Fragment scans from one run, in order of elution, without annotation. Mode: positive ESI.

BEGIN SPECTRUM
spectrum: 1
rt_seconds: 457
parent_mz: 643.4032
"Mass","intensity"
"378.2017","12"
"377.1998","45"
"360.1954","22"
"359.1908","100"
"347.1985","7"
"342.1861","14"
"341.1768","25"
"309.2832","9"
"309.1783","7"
"251.0507","7"
END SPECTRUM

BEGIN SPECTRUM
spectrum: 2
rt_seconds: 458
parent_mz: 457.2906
"Mass","intensity"
"457.2913","100"
"455.1815","15"
"425.1892","15"
"401.1459","18"
"359.1883","19"
"341.1695","13"
"226.1431","12"
"189.0533","19"
"181.1198","17"
"178.1688","14"
END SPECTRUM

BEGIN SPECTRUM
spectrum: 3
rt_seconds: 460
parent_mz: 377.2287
"Mass","intensity"
"375.2662","11"
"375.1668","10"
"361.2063","12"
"359.1881","100"
"356.1057","6"
"355.3392","10"
"341.1747","11"
"294.1459","8"
"257.2203","12"
"213.1604","9"
END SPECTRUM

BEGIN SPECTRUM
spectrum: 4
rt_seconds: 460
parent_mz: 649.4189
"Mass","intensity"
"647.3401","15"
"597.2724","13"
"385.2355","13"
"381.2239","13"
"359.1946","17"
"348.2059","29"
"347.2007","100"
"344.1886","14"
"325.2163","13"
"283.0998","17"
END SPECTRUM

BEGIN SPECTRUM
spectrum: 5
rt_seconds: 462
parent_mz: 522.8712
"Mass","intensity"
"521.3513","53"
"521.2105","58"
"506.3512","60"
"467.1951","52"
"447.2878","100"
"389.2471","96"
"387.2239","51"
"359.1884","62"
"281.1766","70"
"206.1164","53"
END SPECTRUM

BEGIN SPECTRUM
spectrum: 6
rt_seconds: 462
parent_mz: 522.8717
"Mass","intensity"
"505.3525","100"
"447.2870","94"
"447.2542","61"
"445.2830","67"
"442.9119","60"
"371.2323","57"
"349.2493","56"
"340.2052","75"
"331.2126","56"
"300.9325","64"
END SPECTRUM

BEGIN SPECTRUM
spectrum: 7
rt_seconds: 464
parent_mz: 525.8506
"Mass","intensity"
"525.8508","100"
"487.3214","9"
"469.8719","10"
"467.2779","8"
"446.2051","8"
"377.1963","8"
"357.2135","12"
"316.9853","9"
"313.1985","12"
"207.1453","10"
END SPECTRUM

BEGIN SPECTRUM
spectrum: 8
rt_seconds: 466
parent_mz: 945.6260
"Mass","intensity"
"679.4239","28"
"663.4094","15"
"662.4189","40"
"661.4136","100"
"644.4005","31"
"643.4042","94"
"378.2065","17"
"377.1978","55"
"360.1917","15"
"359.1880","87"
END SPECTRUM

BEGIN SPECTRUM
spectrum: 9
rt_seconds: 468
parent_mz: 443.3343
"Mass","intensity"
"443.3304","100"
"412.8320","7"
"325.2052","9"
"290.9375","6"
"278.2531","9"
"278.0044","6"
"255.1787","8"
"215.1770","7"
"213.0260","9"
"185.0696","10"
END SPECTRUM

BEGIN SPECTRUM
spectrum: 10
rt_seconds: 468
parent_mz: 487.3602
"Mass","intensity"
"487.3634","100"
"485.2570","46"
"466.9773","21"
"438.1069","17"
"332.0473","12"
"224.0758","15"
"222.9485","12"
"198.9379","13"
"193.0810","12"
"185.0435","19"
END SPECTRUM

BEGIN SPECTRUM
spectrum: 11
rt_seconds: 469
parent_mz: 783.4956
"Mass","intensity"
"553.2809","13"
"524.4711","15"
"523.4681","100"
"517.3180","13"
"497.2775","12"
"361.2121","13"
"341.2586","14"
"330.2326","13"
"294.1749","17"
"211.1216","18"
END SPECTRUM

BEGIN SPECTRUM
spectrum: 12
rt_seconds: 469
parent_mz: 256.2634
"Mass","intensity"
"256.2655","100"
"213.2645","6"
"184.8342","13"
"172.1670","7"
"171.1837","8"
END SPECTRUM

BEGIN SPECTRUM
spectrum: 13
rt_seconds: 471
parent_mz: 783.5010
"Mass","intensity"
"755.9371","14"
"721.4036","11"
"647.7965","11"
"577.4871","14"
"524.4740","26"
"523.4818","100"
"488.1175","10"
"403.2605","11"
"340.1916","13"
"310.2901","11"
END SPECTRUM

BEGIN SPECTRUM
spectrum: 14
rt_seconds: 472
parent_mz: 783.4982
"Mass","intensity"
"524.4764","77"
"523.4741","100"
"485.2722","15"
"460.7436","13"
"460.2324","15"
"448.2102","13"
"408.7826","13"
"346.9636","18"
"294.8555","18"
"281.2388","13"
END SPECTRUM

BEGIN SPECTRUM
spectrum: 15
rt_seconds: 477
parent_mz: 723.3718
"Mass","intensity"
"723.3753","100"
"686.9317","7"
"628.6455","7"
"568.3300","8"
"551.2593","7"
"426.2166","9"
"349.1863","8"
"312.3008","7"
"311.2924","42"
"260.8190","8"
END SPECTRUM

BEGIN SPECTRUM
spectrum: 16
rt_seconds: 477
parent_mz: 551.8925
"Mass","intensity"
"497.2823","42"
"471.3659","100"
"448.3020","34"
"447.3021","29"
"399.8901","50"
"390.2523","41"
"339.2052","28"
"334.9733","30"
"331.2060","49"
"234.1826","35"
END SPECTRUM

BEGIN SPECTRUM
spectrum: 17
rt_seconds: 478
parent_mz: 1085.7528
"Mass","intensity"
"1085.7611","100"
"968.2955","5"
"877.0948","6"
"769.3480","6"
"707.3957","7"
"559.2529","5"
"537.4924","8"
"513.2599","5"
"291.2105","6"
"278.0799","6"
END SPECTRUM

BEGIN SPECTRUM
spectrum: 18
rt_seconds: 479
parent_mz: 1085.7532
"Mass","intensity"
"1085.7576","100"
"978.4984","5"
"973.8854","6"
"876.2751","5"
"571.0654","5"
"454.8665","5"
"444.8021","5"
"430.1543","5"
"353.2677","5"
"195.1406","5"
END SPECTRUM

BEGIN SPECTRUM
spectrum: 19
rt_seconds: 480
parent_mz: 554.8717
"Mass","intensity"
"554.8694","100"
"505.3318","6"
"478.2688","5"
"448.2995","9"
"437.2164","6"
"390.2590","10"
"389.2586","6"
"340.3192","9"
"277.2122","5"
"234.1839","5"
END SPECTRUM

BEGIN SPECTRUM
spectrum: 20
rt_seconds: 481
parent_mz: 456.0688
"Mass","intensity"
"313.0001","16"
"291.0852","21"
"290.0876","22"
"289.0841","100"
"272.0565","45"
"256.0984","25"
"255.0922","30"
"207.0045","85"
"191.9920","32"
"179.9931","48"
END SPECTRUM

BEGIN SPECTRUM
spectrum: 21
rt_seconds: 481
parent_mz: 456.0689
"Mass","intensity"
"331.2197","10"
"312.9864","9"
"290.0907","28"
"289.0821","100"
"272.0577","33"
"255.0994","19"
"207.0050","81"
"191.9980","14"
"182.0105","15"
"179.9961","22"
END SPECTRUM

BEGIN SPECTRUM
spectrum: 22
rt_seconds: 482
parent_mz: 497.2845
"Mass","intensity"
"497.2854","100"
"495.2840","40"
"494.2713","16"
"445.9680","15"
"435.0110","16"
"324.1844","22"
"321.1352","15"
"290.1598","14"
"221.0760","14"
"204.1353","13"
END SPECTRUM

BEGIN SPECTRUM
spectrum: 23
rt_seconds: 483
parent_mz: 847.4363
"Mass","intensity"
"847.4309","100"
"808.1223","3"
"807.9960","11"
"702.5035","2"
"570.0891","2"
"457.2590","2"
"328.0977","2"
"299.2591","7"
"229.0523","2"
"184.0858","2"
END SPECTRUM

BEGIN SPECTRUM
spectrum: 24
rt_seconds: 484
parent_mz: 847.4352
"Mass","intensity"
"847.4346","100"
"831.0384","3"
"808.0061","13"
"776.4456","3"
"576.4974","3"
"551.4918","3"
"432.7483","3"
"347.1917","3"
"299.2598","13"
"189.1627","3"
END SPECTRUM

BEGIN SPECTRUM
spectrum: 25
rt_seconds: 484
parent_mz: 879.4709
"Mass","intensity"
"879.4702","100"
"780.5781","7"
"605.3226","7"
"594.0114","8"
"563.7232","7"
"549.2656","6"
"518.8046","6"
"517.3061","6"
"282.2872","7"
"165.0746","7"
END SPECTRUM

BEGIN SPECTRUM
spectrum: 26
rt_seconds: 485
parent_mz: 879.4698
"Mass","intensity"
"879.4649","100"
"814.8452","10"
"779.9882","12"
"757.0920","11"
"467.2278","15"
"426.7900","12"
"354.9456","12"
"259.1753","14"
"254.8189","11"
"254.7924","12"
END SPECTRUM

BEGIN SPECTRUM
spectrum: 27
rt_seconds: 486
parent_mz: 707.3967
"Mass","intensity"
"707.4034","100"
"705.3737","28"
"552.3110","19"
"515.3982","16"
"488.2542","14"
"311.3028","14"
"271.2188","20"
"209.9934","16"
"207.2245","16"
"177.0888","15"
END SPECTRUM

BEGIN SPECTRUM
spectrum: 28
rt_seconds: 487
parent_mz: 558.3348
"Mass","intensity"
"554.8824","21"
"375.6838","17"
"355.0127","25"
"344.2036","36"
"343.2061","80"
"240.1463","57"
"239.1425","100"
"232.1326","22"
"224.1170","29"
"223.1144","33"
END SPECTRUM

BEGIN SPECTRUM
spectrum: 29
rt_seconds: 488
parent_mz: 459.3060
"Mass","intensity"
"459.3058","100"
"457.3507","15"
"457.3125","8"
"388.2709","7"
"379.2364","6"
"297.1520","7"
"278.2155","6"
"215.0585","6"
"197.1050","6"
"191.9965","7"
END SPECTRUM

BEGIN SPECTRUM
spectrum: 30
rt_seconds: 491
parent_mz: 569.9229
"Mass","intensity"
"564.3695","13"
"563.3856","21"
"503.3217","11"
"487.3113","12"
"447.2993","22"
"389.2501","17"
"384.2225","9"
"369.3577","36"
"368.3530","100"
"311.2961","15"
END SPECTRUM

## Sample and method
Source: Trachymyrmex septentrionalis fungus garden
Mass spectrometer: maXis
Study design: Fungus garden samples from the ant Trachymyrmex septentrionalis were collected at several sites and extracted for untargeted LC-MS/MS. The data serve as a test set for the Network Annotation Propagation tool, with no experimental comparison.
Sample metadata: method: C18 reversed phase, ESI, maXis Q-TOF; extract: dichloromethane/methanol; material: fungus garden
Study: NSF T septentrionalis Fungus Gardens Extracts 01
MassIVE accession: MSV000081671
